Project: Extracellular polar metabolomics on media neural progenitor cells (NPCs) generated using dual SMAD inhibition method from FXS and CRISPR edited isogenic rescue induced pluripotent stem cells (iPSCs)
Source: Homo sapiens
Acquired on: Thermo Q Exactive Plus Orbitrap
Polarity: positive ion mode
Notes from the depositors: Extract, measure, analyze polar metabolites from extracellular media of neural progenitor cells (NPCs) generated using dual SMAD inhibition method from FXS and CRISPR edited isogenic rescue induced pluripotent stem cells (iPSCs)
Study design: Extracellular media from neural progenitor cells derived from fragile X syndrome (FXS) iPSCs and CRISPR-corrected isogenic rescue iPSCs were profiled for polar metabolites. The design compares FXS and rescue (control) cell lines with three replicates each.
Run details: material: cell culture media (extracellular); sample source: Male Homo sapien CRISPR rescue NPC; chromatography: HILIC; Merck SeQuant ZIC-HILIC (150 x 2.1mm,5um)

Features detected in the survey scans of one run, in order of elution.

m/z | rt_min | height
130.123 | 4.77 | 4.3e5
143.081 | 4.77 | 3.3e5
117.102 | 4.77 | 2.5e5
187.108 | 4.77 | 2.4e5
148.076 | 4.77 | 1.7e5
255.155 | 4.77 | 1.6e5
298.114 | 4.77 | 1.6e5
182.129 | 4.77 | 1.6e5
162.102 | 4.77 | 1.5e5
182.081 | 4.77 | 1.3e5
218.138 | 4.77 | 1.2e5
164.118 | 4.77 | 1.1e5
71.061 | 4.77 | 1.0e5
227.084 | 4.77 | 1.0e5
167.101 | 4.77 | 9.4e4
355.368 | 4.77 | 9.3e4
161.071 | 4.77 | 9.0e4
223.107 | 4.77 | 8.7e4
245.149 | 4.77 | 8.7e4
275.110 | 4.77 | 6.7e4
121.065 | 4.79 | 2.0e5
153.066 | 4.79 | 1.8e5
158.117 | 4.79 | 1.7e5
159.076 | 4.79 | 1.6e5
129.066 | 4.79 | 1.3e5
220.040 | 4.79 | 1.3e5
169.072 | 4.79 | 1.2e5
208.108 | 4.79 | 1.2e5
179.081 | 4.79 | 1.1e5
673.339 | 4.79 | 1.1e5
213.094 | 4.79 | 9.7e4
126.091 | 4.79 | 8.7e4
175.108 | 4.79 | 8.5e4
263.081 | 4.79 | 8.0e4
268.133 | 4.82 | 3.2e5
232.040 | 4.82 | 3.1e5
93.070 | 4.82 | 2.1e5
179.118 | 4.82 | 1.9e5
177.102 | 4.82 | 1.6e5
155.154 | 4.82 | 1.5e5
138.055 | 4.82 | 1.5e5
150.102 | 4.82 | 1.4e5
142.134 | 4.82 | 1.0e5
313.175 | 4.82 | 9.9e4
278.247 | 4.82 | 9.8e4
257.113 | 4.82 | 8.6e4
215.139 | 4.82 | 7.9e4
284.206 | 4.82 | 6.0e4
274.107 | 4.84 | 3.3e5
518.213 | 4.84 | 2.6e5
192.102 | 4.84 | 2.5e5
102.047 | 4.84 | 2.2e5
369.111 | 4.84 | 2.0e5
235.080 | 4.84 | 1.5e5
428.275 | 4.84 | 1.5e5
77.039 | 4.84 | 1.4e5
397.111 | 4.84 | 1.2e5
280.121 | 4.84 | 1.1e5
365.207 | 4.84 | 1.1e5
220.133 | 4.84 | 1.1e5
156.077 | 4.84 | 1.0e5
546.487 | 4.84 | 9.5e4
400.243 | 4.84 | 9.2e4
132.081 | 4.84 | 9.0e4
203.139 | 4.84 | 7.1e4
167.083 | 4.86 | 4.3e5
121.078 | 4.86 | 3.7e5
207.113 | 4.86 | 3.6e5
244.063 | 4.86 | 3.1e5
188.068 | 4.86 | 2.7e5
119.073 | 4.86 | 1.8e5
173.092 | 4.86 | 1.3e5
212.084 | 4.86 | 1.2e5
138.091 | 4.86 | 9.8e4
105.074 | 4.86 | 9.4e4
268.186 | 4.86 | 8.8e4
135.092 | 4.86 | 7.9e4
105.070 | 4.89 | 4.8e5
230.117 | 4.89 | 3.2e5
244.097 | 4.89 | 2.7e5
120.090 | 4.89 | 2.7e5
158.081 | 4.89 | 2.4e5
212.106 | 4.89 | 2.0e5
269.100 | 4.89 | 1.6e5
193.133 | 4.89 | 1.4e5
166.018 | 4.89 | 1.4e5
333.168 | 4.89 | 1.3e5
163.086 | 4.89 | 1.2e5
195.088 | 4.89 | 1.2e5
394.161 | 4.89 | 1.2e5
190.097 | 4.89 | 1.2e5
178.086 | 4.89 | 1.1e5
325.190 | 4.89 | 1.1e5
112.095 | 4.89 | 8.9e4
281.201 | 4.89 | 8.5e4
226.024 | 4.89 | 8.2e4
225.123 | 4.89 | 7.4e4
717.365 | 4.89 | 6.6e4
109.076 | 4.91 | 3.0e5
110.060 | 4.91 | 2.9e5
158.129 | 4.91 | 2.7e5
122.096 | 4.91 | 1.5e5
261.121 | 4.91 | 1.2e5
229.154 | 4.91 | 1.1e5
131.082 | 4.91 | 1.0e5
225.144 | 4.91 | 9.1e4
145.097 | 4.93 | 2.6e5
316.189 | 4.93 | 1.4e5
166.108 | 4.93 | 1.3e5
166.066 | 4.93 | 9.5e4
127.039 | 4.93 | 7.3e4
316.136 | 4.96 | 2.6e5
270.108 | 4.96 | 1.5e5
119.118 | 4.96 | 9.8e4
161.096 | 4.96 | 8.0e4
421.137 | 4.96 | 7.4e4
265.121 | 4.98 | 1.1e5
88.112 | 5.01 | 4.1e5
118.082 | 5.01 | 1.3e5
275.103 | 5.01 | 1.1e5
253.121 | 5.03 | 5.0e5
231.134 | 5.03 | 1.9e5
223.165 | 5.03 | 1.3e5
189.113 | 5.03 | 7.2e4
133.097 | 5.05 | 1.8e5
233.078 | 5.05 | 1.3e5
147.055 | 5.05 | 8.2e4
167.101 | 5.05 | 7.0e4
232.082 | 5.05 | 6.6e4
72.045 | 5.05 | 6.4e4
247.057 | 5.05 | 5.8e4
172.116 | 5.08 | 3.3e5
85.076 | 5.08 | 3.0e5
114.111 | 5.08 | 2.5e5
230.140 | 5.08 | 2.3e5
250.079 | 5.08 | 1.7e5
168.113 | 5.08 | 1.4e5
266.053 | 5.08 | 1.4e5
191.081 | 5.08 | 1.2e5
122.077 | 5.08 | 6.5e4
119.060 | 5.08 | 6.3e4
227.175 | 5.08 | 5.5e4
118.134 | 5.08 | 5.4e4
208.144 | 5.10 | 2.5e5
150.077 | 5.10 | 2.4e5
128.118 | 5.10 | 2.0e5
151.086 | 5.10 | 1.9e5
185.092 | 5.10 | 1.8e5
98.097 | 5.10 | 1.7e5
140.070 | 5.10 | 1.3e5
222.112 | 5.10 | 1.1e5
165.066 | 5.10 | 9.1e4
182.104 | 5.10 | 8.4e4
254.159 | 5.10 | 8.4e4
116.090 | 5.10 | 8.3e4
207.124 | 5.10 | 8.3e4
177.066 | 5.10 | 7.0e4
156.149 | 5.10 | 6.6e4
206.103 | 5.10 | 6.4e4
223.107 | 5.10 | 5.6e4
228.097 | 5.13 | 1.4e5
141.051 | 5.13 | 1.1e5
128.082 | 5.13 | 9.7e4
82.014 | 5.13 | 7.5e4
186.076 | 5.13 | 7.1e4
178.114 | 5.13 | 6.4e4
198.149 | 5.13 | 5.6e4
177.113 | 5.13 | 5.5e4
157.097 | 5.15 | 3.3e5
169.097 | 5.15 | 3.2e5
102.092 | 5.15 | 2.9e5
125.107 | 5.15 | 1.9e5
183.113 | 5.15 | 1.8e5
175.002 | 5.15 | 1.4e5
185.128 | 5.15 | 1.1e5
149.128 | 5.15 | 1.1e5
71.061 | 5.15 | 9.2e4
332.331 | 5.15 | 8.5e4
169.133 | 5.15 | 8.2e4
89.071 | 5.15 | 7.1e4
184.097 | 5.15 | 6.1e4
83.061 | 5.17 | 4.5e5
96.081 | 5.17 | 3.9e5
89.079 | 5.17 | 3.5e5
139.018 | 5.17 | 3.1e5
70.066 | 5.17 | 3.1e5
84.081 | 5.17 | 2.7e5
120.102 | 5.17 | 2.4e5
195.113 | 5.17 | 2.1e5
142.097 | 5.17 | 2.0e5
170.129 | 5.17 | 1.6e5
101.108 | 5.17 | 1.4e5
117.139 | 5.17 | 1.4e5
121.076 | 5.17 | 9.7e4
200.092 | 5.17 | 8.8e4
161.128 | 5.17 | 7.7e4
213.159 | 5.17 | 6.4e4
253.085 | 5.20 | 2.6e5
144.113 | 5.20 | 2.4e5
146.165 | 5.20 | 2.3e5
152.082 | 5.20 | 1.7e5
184.108 | 5.20 | 1.2e5
111.044 | 5.20 | 8.3e4
103.123 | 5.20 | 7.4e4
190.050 | 5.20 | 6.6e4
564.358 | 5.20 | 5.8e4
176.066 | 5.22 | 3.2e5
89.108 | 5.22 | 2.0e5
156.113 | 5.22 | 1.6e5
118.091 | 5.22 | 1.5e5
193.154 | 5.22 | 1.4e5
210.124 | 5.22 | 1.1e5
313.175 | 5.22 | 7.7e4
200.237 | 5.22 | 7.3e4
132.096 | 5.24 | 2.8e5
114.103 | 5.24 | 2.8e5
255.046 | 5.24 | 1.7e5
197.128 | 5.24 | 1.6e5
194.129 | 5.24 | 1.2e5
151.061 | 5.24 | 1.1e5
416.373 | 5.24 | 1.0e5
132.091 | 5.24 | 9.5e4
217.118 | 5.24 | 8.8e4
130.050 | 5.24 | 8.3e4
142.134 | 5.24 | 7.7e4
126.091 | 5.24 | 7.6e4
175.086 | 5.24 | 6.6e4
126.066 | 5.27 | 2.4e5
150.077 | 5.27 | 2.2e5
210.079 | 5.27 | 2.1e5
284.196 | 5.27 | 1.5e5
139.106 | 5.27 | 1.4e5
164.118 | 5.27 | 1.4e5
166.134 | 5.27 | 7.3e4
261.121 | 5.27 | 7.3e4
173.128 | 5.29 | 4.6e5
222.116 | 5.29 | 3.5e5
190.107 | 5.29 | 3.4e5
283.069 | 5.29 | 3.0e5
236.124 | 5.29 | 2.0e5
326.192 | 5.29 | 1.5e5
221.092 | 5.29 | 1.4e5
416.260 | 5.29 | 1.4e5
182.165 | 5.29 | 1.4e5
142.122 | 5.29 | 8.2e4
215.094 | 5.29 | 6.6e4
87.094 | 5.32 | 1.6e5
472.176 | 5.32 | 1.6e5
370.233 | 5.32 | 1.6e5
210.112 | 5.32 | 1.6e5
302.114 | 5.32 | 1.6e5
368.425 | 5.32 | 9.8e4
200.164 | 5.34 | 1.7e5
140.068 | 5.34 | 1.6e5
252.144 | 5.34 | 1.5e5
198.123 | 5.34 | 1.3e5
186.123 | 5.36 | 4.5e5
132.108 | 5.36 | 4.0e5
203.175 | 5.36 | 3.7e5
86.094 | 5.36 | 2.5e5
157.133 | 5.36 | 2.3e5
154.134 | 5.39 | 4.2e5
213.123 | 5.39 | 3.5e5
488.188 | 5.39 | 3.0e5
315.017 | 5.39 | 2.9e5
210.196 | 5.39 | 2.4e5
141.138 | 5.39 | 2.0e5
739.281 | 5.41 | 3.8e5
342.169 | 5.41 | 2.4e5
105.933 | 5.60 | 5.0e5
81.976 | 5.60 | 4.4e5
79.589 | 5.64 | 4.7e5
195.080 | 5.64 | 4.3e5
74.060 | 5.64 | 3.6e5
239.157 | 5.72 | 5.1e5
204.123 | 5.72 | 4.6e5
976.384 | 5.76 | 4.9e5
368.257 | 5.79 | 4.8e5
102.055 | 5.79 | 4.7e5
92.037 | 5.79 | 4.2e5
451.196 | 5.81 | 3.7e5
87.027 | 5.81 | 3.3e5
734.275 | 5.83 | 3.5e5
146.060 | 5.83 | 3.4e5
120.081 | 5.83 | 2.5e5
409.211 | 5.83 | 2.1e5
280.138 | 5.86 | 5.1e5
262.128 | 5.86 | 3.5e5
118.065 | 5.86 | 3.4e5
159.092 | 5.86 | 2.8e5
977.382 | 5.86 | 2.8e5
356.184 | 5.86 | 1.2e5
342.169 | 5.88 | 4.2e5
108.978 | 5.88 | 4.0e5
608.239 | 5.88 | 3.6e5
144.081 | 5.88 | 2.7e5
164.092 | 5.88 | 2.6e5
132.081 | 5.88 | 2.4e5
105.045 | 5.88 | 1.8e5
90.967 | 5.88 | 1.4e5
533.124 | 5.90 | 3.8e5
488.189 | 5.90 | 3.4e5
199.025 | 5.90 | 1.1e5
124.040 | 5.90 | 1.1e5
128.126 | 5.90 | 1.1e5
351.206 | 5.90 | 1.0e5
157.133 | 5.93 | 3.2e5
500.174 | 5.93 | 1.4e5
710.275 | 5.95 | 3.4e5
382.211 | 5.95 | 3.3e5
759.267 | 5.95 | 2.6e5
369.216 | 5.95 | 2.4e5
195.106 | 5.95 | 2.0e5
352.164 | 5.95 | 1.1e5
299.043 | 5.97 | 2.4e5
354.078 | 5.97 | 1.1e5
298.154 | 5.97 | 8.8e4
126.074 | 6.00 | 2.0e5
472.162 | 6.00 | 1.1e5
158.165 | 6.00 | 1.1e5
553.116 | 6.00 | 1.1e5
119.060 | 6.00 | 8.6e4
315.017 | 6.02 | 3.1e5
223.165 | 6.02 | 2.1e5
116.143 | 6.02 | 8.5e4
121.040 | 6.02 | 8.5e4
180.087 | 6.02 | 7.5e4
244.092 | 6.05 | 1.7e5
482.191 | 6.05 | 1.4e5
84.045 | 6.05 | 1.2e5
318.079 | 6.05 | 9.9e4
270.217 | 6.05 | 7.4e4
138.055 | 6.07 | 4.2e5
472.176 | 6.07 | 2.9e5
123.092 | 6.07 | 2.0e5
521.169 | 6.07 | 1.4e5
278.247 | 6.07 | 9.8e4
200.139 | 6.07 | 7.3e4
220.133 | 6.07 | 6.9e4
283.069 | 6.09 | 3.8e5
266.074 | 6.09 | 1.2e5
504.173 | 6.09 | 8.1e4
310.114 | 6.09 | 8.0e4
117.066 | 6.09 | 5.0e4
155.118 | 6.12 | 3.0e5
374.160 | 6.12 | 1.3e5
274.038 | 6.12 | 8.9e4
148.097 | 6.14 | 4.3e5
129.139 | 6.14 | 2.0e5
183.092 | 6.14 | 1.5e5
113.071 | 6.17 | 3.7e5
150.077 | 6.17 | 2.3e5
91.055 | 6.17 | 1.8e5
203.139 | 6.17 | 5.9e4
282.119 | 6.19 | 4.7e5
206.025 | 6.19 | 4.0e5
132.121 | 6.19 | 2.7e5
189.113 | 6.19 | 9.0e4
497.235 | 6.19 | 6.3e4
210.133 | 6.19 | 6.2e4
117.102 | 6.21 | 2.2e5
236.149 | 6.21 | 1.8e5
232.040 | 6.21 | 1.6e5
159.076 | 6.21 | 1.3e5
237.196 | 6.21 | 1.0e5
233.036 | 6.21 | 8.2e4
193.118 | 6.21 | 7.0e4
157.170 | 6.21 | 6.5e4
239.248 | 6.21 | 5.8e4
152.057 | 6.24 | 4.5e5
232.154 | 6.24 | 1.5e5
128.954 | 6.24 | 1.4e5
166.107 | 6.24 | 1.1e5
142.086 | 6.24 | 8.2e4
168.077 | 6.24 | 7.9e4
169.133 | 6.24 | 6.3e4
204.179 | 6.24 | 5.9e4
107.061 | 6.26 | 4.9e5
146.980 | 6.26 | 3.8e5
261.030 | 6.26 | 1.7e5
344.227 | 6.26 | 1.5e5
147.076 | 6.26 | 1.5e5
169.076 | 6.26 | 1.3e5
116.127 | 6.26 | 1.1e5
96.064 | 6.26 | 7.5e4
200.092 | 6.26 | 6.8e4
196.144 | 6.26 | 6.7e4
400.244 | 6.26 | 6.7e4
277.104 | 6.26 | 6.4e4
87.056 | 6.26 | 5.7e4
102.128 | 6.28 | 4.5e5
186.124 | 6.28 | 4.1e5
208.108 | 6.28 | 9.0e4
321.130 | 6.28 | 7.3e4
164.082 | 6.28 | 6.6e4
270.109 | 6.28 | 6.3e4
261.144 | 6.28 | 6.2e4
253.147 | 6.31 | 9.4e4
128.143 | 6.31 | 6.5e4
174.039 | 6.33 | 2.2e5
